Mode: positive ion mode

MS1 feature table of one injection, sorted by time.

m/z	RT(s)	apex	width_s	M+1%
483.276	882	3.1e1	5	-
641.140	882	2.2e1	5	-
593.603	882	1.4e1	4	-
623.641	882	1.1e1	3	-
616.597	883	1.3e1	4	-
1021.469	883	1.2e1	11	-
413.279	883	1.7e1	9	-
506.482	883	1.6e1	5	-
537.189	884	5.4e1	17	-
243.889	884	5.0e1	14	-
284.910	884	2.4e1	6	-
508.495	884	2.1e1	5	-
543.198	884	1.8e1	6	-
485.284	884	1.5e1	3	-
682.142	884	1.2e1	3	-
156.996	884	1.1e1	7	-
117.964	884	1.1e1	10	-
223.991	884	3.6e1	13	-
504.457	884	1.5e1	7	-
590.563	884	1.4e1	2	-
144.986	884	1.4e1	5	-
355.281	884	1.1e1	3	-
449.263	885	3.2e1	12	-
549.529	885	1.2e1	3	-
965.546	885	1.8e1	9	-
634.636	885	1.6e1	6	-
546.491	885	1.4e1	6	-
163.988	885	1.3e1	9	-
140.957	885	1.2e1	6	-
284.917	886	2.5e1	4	-
560.513	886	1.6e1	3	-
511.226	886	1.4e1	5	-
588.558	886	1.7e1	10	-
137.967	886	1.1e1	4	-
537.195	887	5.3e1	14	-
550.535	887	2.6e1	3	-
616.576	887	1.3e1	5	-
543.198	887	1.8e1	6	-
272.098	887	1.2e1	4	-
604.590	888	2.1e1	9	-
562.533	888	1.4e1	6	-
640.132	888	1.2e1	6	-
715.203	888	1.1e1	7	-
467.280	888	4.0e1	19	-
494.473	888	2.7e1	8	-
290.611	888	2.6e1	8	-
536.184	888	1.9e1	6	-
687.129	888	1.3e1	3	-
536.525	889	2.2e1	8	-
520.488	889	2.0e1	5	-
518.476	889	2.0e1	5	-
125.974	889	1.1e1	4	-
639.133	889	2.4e1	4	-
534.510	889	1.8e1	3	-
685.133	889	1.5e1	14	-
142.992	890	2.7e1	21	-
580.222	890	1.4e1	5	-
302.984	890	3.1e1	7	-
271.097	890	3.1e1	5	-
145.956	890	2.8e1	13	-
270.603	890	2.3e1	7	-
548.515	890	2.3e1	4	-
578.562	890	2.0e1	4	-
540.203	891	4.1e1	13	-
660.632	891	1.1e1	5	-
538.199	891	2.6e1	7	-
548.522	891	2.1e1	9	-
624.637	891	1.5e1	6	-
568.594	891	1.2e1	3	-
511.491	891	1.1e1	4	-
269.096	892	2.2e1	9	46
291.614	892	1.7e1	5	-
158.960	892	2.4e1	5	-
580.594	892	2.0e1	6	-
540.552	892	1.7e1	5	-
224.990	892	1.2e1	4	-
302.977	893	3.3e1	7	-
449.274	893	2.6e1	7	-
483.277	893	2.5e1	9	-
607.197	893	2.0e1	3	-
622.638	893	2.0e1	9	-
525.524	893	1.3e1	7	-
241.887	893	4.4e1	15	-
618.601	893	1.9e1	6	-
602.564	893	1.7e1	4	-
504.455	893	1.3e1	4	-
590.571	894	1.8e1	10	-
466.429	894	1.7e1	6	-
482.472	894	1.7e1	5	-
304.977	894	1.6e1	6	-
453.779	894	1.5e1	6	-
562.542	894	1.5e1	3	-
282.282	894	5.0e1	5	-
620.622	894	2.8e1	5	-
527.242	894	2.5e1	10	-
578.199	894	2.1e1	13	-
520.495	894	2.0e1	6	-
660.654	894	1.5e1	6	-
125.969	894	1.4e1	6	-
989.546	894	1.4e1	3	-
574.528	894	1.3e1	8	-
636.652	894	1.2e1	7	-
537.187	895	5.0e1	3	-
141.987	895	4.9e1	8	-
510.496	895	2.8e1	6	-
484.486	895	1.7e1	2	-
509.495	896	1.5e1	8	-
639.129	896	2.7e1	10	-
496.495	896	2.2e1	10	-
244.883	896	1.7e1	3	-
492.464	896	1.6e1	3	-
646.618	896	1.4e1	7	-
551.540	896	1.4e1	6	-
538.188	897	2.6e1	6	95
508.492	897	2.6e1	3	-
549.530	897	1.4e1	6	-
643.492	897	1.1e1	5	-
608.610	897	2.4e1	4	-
767.452	897	1.8e1	4	-
494.817	897	1.6e1	4	-
537.522	897	1.5e1	5	-
691.470	897	1.3e1	9	-
511.509	897	1.2e1	5	-
311.258	898	5.3e1	5	34
453.788	898	2.5e1	4	-
632.613	898	1.6e1	6	-
586.524	898	1.5e1	3	-
523.497	898	1.3e1	6	-
111.980	898	1.2e1	4	-
508.267	898	2.7e1	5	-
146.983	898	2.0e1	12	-
634.644	898	1.9e1	7	-
290.611	898	1.6e1	7	-
110.519	898	1.3e1	10	-
532.483	899	2.2e1	7	-
100.959	899	1.6e1	11	-
291.613	899	1.4e1	3	-
183.969	899	1.3e1	3	-
573.518	899	1.2e1	5	-
564.556	899	2.8e1	8	-
537.197	900	4.5e1	5	-
548.516	900	2.5e1	6	-
269.097	900	1.9e1	6	-
137.969	900	1.8e1	5	-
621.616	900	1.1e1	6	-
592.586	900	3.5e1	10	-
302.981	900	3.4e1	9	-
156.994	900	2.4e1	4	-
610.633	900	2.2e1	10	-
522.499	901	3.4e1	5	-
622.629	901	3.0e1	13	-
300.975	901	2.8e1	13	-
527.236	901	1.8e1	4	-
620.626	901	1.8e1	3	-
624.651	901	2.2e1	3	-
608.608	901	2.1e1	5	-
641.134	901	1.6e1	4	-
660.641	901	1.5e1	7	-
589.555	901	1.1e1	7	-
565.547	901	1.1e1	4	-
270.095	902	3.5e1	5	-
510.506	902	2.6e1	4	-
512.519	902	2.3e1	5	-
300.980	902	2.0e1	9	-
574.540	902	1.9e1	2	42
470.471	902	1.8e1	4	-
642.482	902	1.5e1	4	-
646.630	902	1.5e1	5	-
137.965	902	1.3e1	3	-
273.168	902	1.3e1	7	-
138.981	902	3.1e1	7	-
543.201	902	2.8e1	19	-
606.595	902	2.6e1	8	-
101.967	902	1.7e1	10	-
113.516	902	1.4e1	4	-
640.133	902	1.3e1	6	-
508.269	903	3.7e1	10	-
496.486	903	2.9e1	5	-
520.492	903	2.8e1	10	-
540.195	903	2.4e1	5	-
526.543	903	2.0e1	6	-
113.519	903	1.6e1	6	-
224.990	903	1.3e1	3	-
550.529	903	3.2e1	8	-
270.100	903	3.0e1	7	-
245.879	903	3.0e1	8	-
506.470	903	2.5e1	15	-
604.580	903	2.1e1	6	-
572.514	903	2.0e1	4	-
767.463	903	1.7e1	9	-
672.629	903	1.6e1	3	-
128.956	903	1.4e1	7	-
709.111	903	1.3e1	4	-
611.627	903	1.2e1	3	-
554.434	904	3.0e1	2	-
576.551	904	2.7e1	10	-
482.468	904	2.6e1	6	-
532.492	904	2.1e1	6	-
245.887	904	3.4e1	3	-
114.016	904	3.2e1	39	-
